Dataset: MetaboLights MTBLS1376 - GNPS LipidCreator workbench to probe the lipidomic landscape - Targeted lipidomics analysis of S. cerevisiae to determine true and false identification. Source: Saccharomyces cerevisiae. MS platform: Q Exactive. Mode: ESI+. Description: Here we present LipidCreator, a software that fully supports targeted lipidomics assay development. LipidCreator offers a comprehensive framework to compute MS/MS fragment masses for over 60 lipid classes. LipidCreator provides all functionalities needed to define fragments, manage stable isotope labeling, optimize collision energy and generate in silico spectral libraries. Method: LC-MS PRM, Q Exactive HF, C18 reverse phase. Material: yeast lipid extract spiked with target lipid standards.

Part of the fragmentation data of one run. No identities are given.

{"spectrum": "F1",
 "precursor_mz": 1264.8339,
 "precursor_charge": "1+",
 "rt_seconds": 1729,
 "mz_array": [214.031,295.910,333.349,333.653,382.867,452.509,480.842,495.027,500.353,541.147,559.416,578.817,717.132,801.769,810.060,916.758],
 "intensity_array": [5.1,4.7,4.7,4.2,9.9,5.4,100.0,6.0,5.2,5.1,5.5,54.2,35.2,4.9,4.8,5.0]}

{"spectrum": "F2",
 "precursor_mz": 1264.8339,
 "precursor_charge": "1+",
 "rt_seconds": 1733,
 "mz_array": [93.973,120.966,218.943,382.866,480.842,509.653,578.819,587.877,717.152,873.848],
 "intensity_array": [5.2,11.8,5.9,7.2,100.0,5.3,45.6,5.4,29.6,5.3]}

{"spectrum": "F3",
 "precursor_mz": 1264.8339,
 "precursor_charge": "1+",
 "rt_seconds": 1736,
 "mz_array": [101.897,105.067,114.845,120.966,169.218,179.100,259.823,309.928,344.853,382.867,475.064,480.843,578.819,676.705,717.088,717.162,832.894,877.075,909.765,996.926],
 "intensity_array": [4.8,4.8,4.2,6.8,4.8,4.0,4.9,4.9,5.6,8.5,5.2,100.0,64.3,5.5,19.7,11.6,5.2,6.4,6.0,5.8]}

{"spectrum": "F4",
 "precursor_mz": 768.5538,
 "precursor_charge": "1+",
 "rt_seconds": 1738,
 "mz_array": [62.919,62.921,64.973,211.918,211.930,357.700,357.926,375.757,376.849,394.858,474.826,617.207],
 "intensity_array": [4.1,4.1,4.3,21.9,100.0,4.0,4.9,3.9,31.1,9.5,37.4,4.4]}

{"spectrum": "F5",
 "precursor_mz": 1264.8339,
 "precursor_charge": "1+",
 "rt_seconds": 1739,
 "mz_array": [120.966,364.344,382.865,394.147,480.842,578.819,715.997,716.076,764.735,774.672,867.364,1163.136],
 "intensity_array": [9.0,4.7,7.3,4.6,100.0,49.3,20.3,12.7,4.6,6.7,4.6,4.7]}

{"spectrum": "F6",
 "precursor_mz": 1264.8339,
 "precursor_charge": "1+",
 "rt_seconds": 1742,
 "mz_array": [102.012,116.010,207.107,211.920,211.933,278.724,356.848,382.866,468.882,480.843,578.818,609.282,667.922,724.178,736.977,774.671,1100.725],
 "intensity_array": [5.1,4.9,5.0,66.3,63.2,4.4,4.4,8.6,4.8,100.0,66.0,4.7,5.4,4.5,4.9,5.6,5.7]}

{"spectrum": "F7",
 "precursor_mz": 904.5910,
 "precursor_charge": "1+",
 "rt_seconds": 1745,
 "mz_array": [62.908,80.101,84.954,112.016,211.920,211.933,218.943,230.986,243.154,297.196,414.803,512.779,832.518],
 "intensity_array": [5.7,4.9,6.3,7.5,73.7,100.0,37.3,7.4,6.8,7.1,10.9,56.5,7.3]}

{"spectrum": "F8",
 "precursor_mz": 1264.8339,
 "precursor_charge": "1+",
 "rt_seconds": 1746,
 "mz_array": [120.966,123.009,293.226,311.888,382.867,409.241,480.842,578.817,619.252,626.643,717.122,747.131],
 "intensity_array": [6.3,3.7,4.4,4.9,21.0,5.3,100.0,50.7,5.2,5.8,24.7,4.7]}

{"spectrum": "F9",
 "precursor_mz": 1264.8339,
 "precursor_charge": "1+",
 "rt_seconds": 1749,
 "mz_array": [120.966,144.183,159.103,171.946,286.262,314.375,382.866,412.302,416.022,470.035,480.843,482.479,578.818,635.506,717.131],
 "intensity_array": [5.9,4.3,5.0,4.2,4.3,5.7,10.1,4.5,6.3,4.6,100.0,4.7,58.8,4.6,25.2]}

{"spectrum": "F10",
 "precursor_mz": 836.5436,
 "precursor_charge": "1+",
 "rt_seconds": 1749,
 "mz_array": [70.963,196.010,211.919,211.932,229.209,261.904],
 "intensity_array": [4.7,4.6,34.1,100.0,5.5,4.9]}

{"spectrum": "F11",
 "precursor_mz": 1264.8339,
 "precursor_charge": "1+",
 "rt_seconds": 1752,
 "mz_array": [96.923,120.967,152.159,172.116,180.973,218.944,382.868,480.843,578.818,717.104,717.747,744.853],
 "intensity_array": [4.9,8.0,5.1,6.0,5.3,5.6,9.5,100.0,49.7,39.3,5.1,5.9]}

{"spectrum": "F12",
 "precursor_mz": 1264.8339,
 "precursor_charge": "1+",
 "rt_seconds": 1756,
 "mz_array": [117.942,119.010,284.136,316.800,335.146,382.866,480.843,578.816,717.099,726.972,791.697,808.526,827.189],
 "intensity_array": [5.1,4.8,5.5,5.7,5.4,12.1,100.0,55.9,33.1,5.7,5.6,5.2,7.1]}

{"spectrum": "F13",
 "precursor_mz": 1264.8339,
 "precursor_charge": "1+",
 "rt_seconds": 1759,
 "mz_array": [120.966,163.958,274.318,297.807,332.313,382.866,396.849,473.467,480.843,578.819,717.095,756.439,774.672,841.101,952.108],
 "intensity_array": [7.6,5.1,5.4,5.7,5.1,12.6,5.3,5.0,100.0,64.8,35.4,6.9,7.9,6.1,6.1]}

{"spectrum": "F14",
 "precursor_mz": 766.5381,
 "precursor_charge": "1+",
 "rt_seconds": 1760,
 "mz_array": [116.072,126.088,203.022,210.172,211.917,211.930,213.084,429.436,648.661],
 "intensity_array": [4.2,4.8,4.5,4.3,34.2,100.0,4.0,4.8,5.4]}

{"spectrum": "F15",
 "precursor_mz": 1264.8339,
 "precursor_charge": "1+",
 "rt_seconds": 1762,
 "mz_array": [99.078,120.966,130.830,139.012,195.775,382.866,383.850,402.034,480.842,500.802,532.159,578.818,591.860,609.377,676.701,717.069,717.147,734.753,809.098,910.425],
 "intensity_array": [4.5,4.3,4.4,4.1,4.2,7.8,4.1,4.4,100.0,4.9,5.0,42.9,5.4,4.5,5.3,20.8,15.4,4.6,4.6,4.9]}

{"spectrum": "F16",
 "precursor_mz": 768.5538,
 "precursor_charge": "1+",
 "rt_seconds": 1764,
 "mz_array": [104.126,119.854,178.005,211.917,211.930,341.842,376.849,394.860,474.826,517.406,698.092],
 "intensity_array": [5.0,5.0,5.1,46.9,100.0,5.4,62.3,8.7,48.1,5.9,5.8]}

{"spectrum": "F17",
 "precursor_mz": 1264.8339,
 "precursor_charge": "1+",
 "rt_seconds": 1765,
 "mz_array": [95.051,98.012,120.966,140.980,173.901,178.992,283.975,382.865,480.843,578.818,676.798,716.487,827.936,887.612,1228.257],
 "intensity_array": [5.6,5.2,6.9,5.4,5.0,4.9,5.0,9.4,100.0,71.2,6.3,34.3,5.7,5.2,7.0]}

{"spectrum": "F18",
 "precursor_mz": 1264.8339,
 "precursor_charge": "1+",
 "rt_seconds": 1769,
 "mz_array": [120.967,125.838,151.896,188.950,211.924,307.373,382.865,478.847,480.842,578.816,724.704,774.673,955.603,1247.780],
 "intensity_array": [5.1,3.6,3.0,3.3,100.0,3.7,6.8,4.2,64.2,44.0,3.9,3.8,3.9,3.7]}

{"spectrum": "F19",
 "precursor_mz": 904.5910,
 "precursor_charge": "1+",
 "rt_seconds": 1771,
 "mz_array": [62.891,82.043,87.940,121.040,211.916,211.928,218.141,218.943,414.803,457.403,512.779,695.333,712.227,795.992,832.340],
 "intensity_array": [3.6,3.6,3.2,4.0,15.8,100.0,3.9,14.9,21.8,3.8,52.1,4.2,3.9,4.1,3.9]}

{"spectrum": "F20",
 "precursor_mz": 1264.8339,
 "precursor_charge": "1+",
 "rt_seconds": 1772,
 "mz_array": [120.966,382.865,394.781,480.843,578.817,583.790,669.961,717.065,717.143,794.603,1011.868],
 "intensity_array": [4.7,11.0,5.5,100.0,61.1,5.4,6.0,8.8,23.8,5.6,5.8]}

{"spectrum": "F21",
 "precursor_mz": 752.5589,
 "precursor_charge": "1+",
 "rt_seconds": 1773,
 "mz_array": [67.004,97.938,177.058,180.874,211.925,261.071,262.907,360.884,378.883,416.044,418.339,458.770,458.847,742.883],
 "intensity_array": [2.2,2.5,2.6,2.9,78.9,2.7,100.0,64.8,4.0,2.7,3.0,4.3,13.7,2.6]}

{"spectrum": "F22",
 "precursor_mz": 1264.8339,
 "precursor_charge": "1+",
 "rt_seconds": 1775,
 "mz_array": [230.899,289.224,369.660,382.867,480.843,578.818,707.527,717.097,717.170,1036.371,1085.995],
 "intensity_array": [4.3,3.8,4.9,19.8,100.0,55.4,4.7,15.8,12.3,4.6,4.5]}

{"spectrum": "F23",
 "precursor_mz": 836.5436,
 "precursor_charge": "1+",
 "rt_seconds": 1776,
 "mz_array": [58.908,62.896,63.041,90.108,116.939,211.917,211.930,228.070,253.779,275.922,287.829,317.124,378.020,448.801,504.740,552.440,643.128,789.895],
 "intensity_array": [5.4,4.1,4.3,4.6,5.1,46.9,100.0,4.6,5.1,5.2,6.2,4.8,5.3,5.1,4.9,5.7,5.7,6.0]}

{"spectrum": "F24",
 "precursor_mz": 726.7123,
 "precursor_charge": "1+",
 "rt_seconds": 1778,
 "mz_array": [62.911,73.901,211.916,211.928,219.941,404.701],
 "intensity_array": [4.7,3.6,20.2,100.0,3.6,4.2]}

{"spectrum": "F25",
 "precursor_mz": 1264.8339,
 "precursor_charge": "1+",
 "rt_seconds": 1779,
 "mz_array": [120.966,153.174,159.069,187.101,237.858,344.675,382.863,414.713,466.422,480.842,487.805,560.301,578.814,717.152,774.674,858.238,894.418,1005.846],
 "intensity_array": [9.6,4.6,4.7,5.0,4.5,5.5,8.5,5.2,5.0,100.0,4.8,5.4,49.9,25.2,5.9,5.7,5.2,6.5]}

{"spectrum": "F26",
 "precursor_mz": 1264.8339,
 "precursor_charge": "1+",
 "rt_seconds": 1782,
 "mz_array": [93.867,120.966,146.127,218.943,264.792,340.848,382.866,480.843,578.816,717.124],
 "intensity_array": [6.1,5.6,5.4,5.9,4.7,5.2,9.1,100.0,60.9,34.8]}

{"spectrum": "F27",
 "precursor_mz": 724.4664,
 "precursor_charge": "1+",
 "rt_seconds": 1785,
 "mz_array": [142.944,185.838,211.927,309.982,371.378,449.127],
 "intensity_array": [3.2,3.1,100.0,3.5,3.9,3.9]}

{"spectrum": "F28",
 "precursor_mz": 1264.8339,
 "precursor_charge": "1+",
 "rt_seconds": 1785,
 "mz_array": [208.237,291.271,303.281,382.865,462.773,480.843,578.817,717.139],
 "intensity_array": [4.3,4.8,4.3,6.7,4.5,100.0,61.2,28.8]}

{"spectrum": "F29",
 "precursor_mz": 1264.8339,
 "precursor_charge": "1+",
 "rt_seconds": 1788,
 "mz_array": [89.049,90.941,135.171,135.177,192.145,231.155,243.888,244.940,248.946,258.906,382.868,480.843,578.817,596.578,676.786,717.132,774.678],
 "intensity_array": [4.8,4.6,4.6,4.7,5.7,5.0,4.3,4.9,5.1,5.2,7.4,100.0,69.0,5.4,8.3,40.1,6.5]}

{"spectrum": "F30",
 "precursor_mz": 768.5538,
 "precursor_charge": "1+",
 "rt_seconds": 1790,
 "mz_array": [71.009,107.030,163.984,178.921,211.926,376.848,390.147,394.860,474.824,603.374,621.840,641.728,758.534],
 "intensity_array": [3.5,4.3,3.2,3.4,100.0,47.5,4.5,7.9,36.2,2.9,3.8,3.2,4.3]}

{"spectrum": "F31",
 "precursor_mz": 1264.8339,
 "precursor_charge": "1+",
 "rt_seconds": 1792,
 "mz_array": [120.966,143.962,144.953,260.011,264.820,382.867,480.843,529.431,578.819,716.479,716.551,892.231],
 "intensity_array": [6.4,4.7,4.0,5.5,4.8,9.0,100.0,5.8,64.1,8.5,14.3,4.9]}

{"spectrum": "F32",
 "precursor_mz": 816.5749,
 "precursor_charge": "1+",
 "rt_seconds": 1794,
 "mz_array": [62.887,62.936,76.914,147.930,211.925],
 "intensity_array": [4.2,3.7,3.5,3.7,100.0]}

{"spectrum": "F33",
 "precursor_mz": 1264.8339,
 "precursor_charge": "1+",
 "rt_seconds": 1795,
 "mz_array": [87.867,108.851,120.966,135.828,182.121,211.922,211.935,382.865,480.843,578.815,609.878,678.599,817.462],
 "intensity_array": [4.4,4.4,4.4,4.4,4.7,100.0,28.4,9.9,93.8,58.9,5.2,5.3,6.1]}

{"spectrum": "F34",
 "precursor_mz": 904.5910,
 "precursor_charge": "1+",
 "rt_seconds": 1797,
 "mz_array": [62.953,74.993,114.883,121.990,198.125,211.927,218.943,323.041,414.803,469.565,512.781,837.355],
 "intensity_array": [3.3,3.2,3.5,3.5,3.2,100.0,18.0,3.4,18.8,3.5,34.4,3.5]}

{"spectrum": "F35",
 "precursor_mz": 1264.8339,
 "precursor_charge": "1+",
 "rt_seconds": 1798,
 "mz_array": [100.996,108.036,321.381,376.920,382.864,450.440,462.689,467.936,480.843,578.818,676.706,717.100,1118.738],
 "intensity_array": [5.4,5.7,6.7,5.6,7.7,5.2,5.9,5.4,100.0,57.4,7.2,38.0,6.9]}

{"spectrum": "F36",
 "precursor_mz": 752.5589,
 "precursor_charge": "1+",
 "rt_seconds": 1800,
 "mz_array": [52.982,57.070,111.083,128.925,148.150,211.922,211.934,262.907,263.032,323.885,360.884,458.766,458.848,547.387,556.743,610.419],
 "intensity_array": [2.9,3.4,3.5,3.1,3.1,58.5,30.2,100.0,3.3,3.4,67.7,5.7,19.1,3.8,6.0,3.3]}

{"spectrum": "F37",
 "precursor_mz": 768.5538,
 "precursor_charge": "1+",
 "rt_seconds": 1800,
 "mz_array": [62.894,86.941,89.058,125.834,201.918,207.078,376.849,394.859,474.825,712.550],
 "intensity_array": [5.6,6.8,6.3,5.7,5.8,6.0,100.0,24.8,90.1,25.0]}
